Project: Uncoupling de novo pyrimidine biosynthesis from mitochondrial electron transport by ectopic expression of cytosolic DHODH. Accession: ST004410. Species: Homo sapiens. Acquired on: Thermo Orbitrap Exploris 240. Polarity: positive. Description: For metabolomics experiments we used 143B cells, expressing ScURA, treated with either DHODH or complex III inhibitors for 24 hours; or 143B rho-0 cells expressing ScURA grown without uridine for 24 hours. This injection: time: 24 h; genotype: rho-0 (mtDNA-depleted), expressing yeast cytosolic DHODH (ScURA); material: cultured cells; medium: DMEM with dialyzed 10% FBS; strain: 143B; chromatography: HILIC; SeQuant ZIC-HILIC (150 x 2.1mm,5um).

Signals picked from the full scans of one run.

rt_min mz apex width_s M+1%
19.08 234.077 5.0e5 140 -
19.11 168.946 1.4e5 197 -
19.18 104.071 6.8e5 9 -
19.27 171.113 8.1e5 26 -
19.27 104.071 6.7e5 4 -
19.27 128.954 5.4e5 21 -
19.31 250.217 7.0e4 37 -
19.34 104.071 6.4e5 4 -
19.39 85.076 5.7e5 4 -
19.39 194.085 4.6e5 11 -
19.39 103.087 2.4e5 4 -
19.39 98.071 2.3e5 4 -
19.39 143.154 9.0e4 221 -
19.55 100.077 6.6e4 7 -
19.57 104.071 6.0e5 4 -
19.63 194.085 4.3e5 7 -
19.65 104.071 5.7e5 6 -
19.65 212.212 1.4e5 223 -
19.68 230.248 7.3e4 44 22
19.76 171.113 7.4e5 11 -
19.91 128.954 4.6e5 9 -
19.94 194.085 3.8e5 7 -
19.95 239.149 3.3e5 110 -
20.00 85.076 4.2e5 4 -
20.00 103.087 1.9e5 4 -
20.00 98.071 1.4e5 4 -
20.04 194.085 3.6e5 9 -
20.10 171.113 7.5e5 16 -
20.15 104.071 6.2e5 29 -
20.20 234.077 4.8e5 4 -
20.26 171.113 7.8e5 13 -
20.29 100.077 6.8e4 7 -
20.31 104.071 6.5e5 11 -
20.33 85.076 3.3e5 4 -
20.33 103.087 1.4e5 4 -
20.37 194.085 3.7e5 23 -
20.45 171.113 8.4e5 10 -
20.54 171.113 8.3e5 4 -
20.55 85.076 5.0e5 4 -
20.55 103.087 1.8e5 4 -
20.55 98.071 1.0e5 4 -
20.63 194.085 3.8e5 9 -
20.71 85.076 3.3e5 4 -
20.71 103.087 1.2e5 4 -
20.71 98.071 1.1e5 4 -
20.73 194.085 3.8e5 9 -
20.89 171.113 9.4e5 9 -
21.00 194.085 4.0e5 22 -
21.07 171.113 1.0e6 7 -
21.10 85.076 8.8e5 4 -
21.10 103.087 3.6e5 4 -
21.10 98.071 1.4e5 4 -
21.10 101.071 1.1e5 4 -
21.16 171.113 1.0e6 6 -
21.28 104.071 8.2e5 58 -
21.31 171.113 1.1e6 9 -
21.36 194.085 4.1e5 12 -
21.40 104.071 8.7e5 13 -
21.44 85.076 5.6e5 5 -
21.44 103.087 2.6e5 5 -
21.44 98.071 2.5e5 4 -
21.50 171.113 1.1e6 10 -
21.66 194.085 4.1e5 12 -
21.72 239.149 3.1e5 17 -
21.84 194.085 4.2e5 6 -
21.92 234.077 7.1e5 104 -
21.93 104.071 9.5e5 26 -
21.93 194.085 4.1e5 5 -
21.93 130.159 2.1e5 118 -
21.93 100.077 6.5e4 6 -
22.00 98.071 2.3e5 4 -
22.00 85.076 2.3e5 4 -
22.00 103.087 1.1e5 4 -
22.17 100.077 6.0e4 9 -
22.19 194.085 4.4e5 14 -
22.32 194.085 4.3e5 5 -
22.48 194.085 4.4e5 4 -
22.54 104.071 1.1e6 27 -
22.59 194.085 4.5e5 8 -
22.76 85.076 6.3e5 4 -
22.76 103.087 3.0e5 4 -
22.76 98.071 1.7e5 4 -
22.84 85.076 6.7e5 4 -
22.84 171.149 5.1e5 34 -
22.84 194.085 4.6e5 15 -
22.84 98.071 2.8e5 4 -
22.84 103.087 2.6e5 4 -
22.92 85.076 2.3e5 4 -
22.92 98.071 1.5e5 4 -
22.94 104.071 1.1e6 7 -
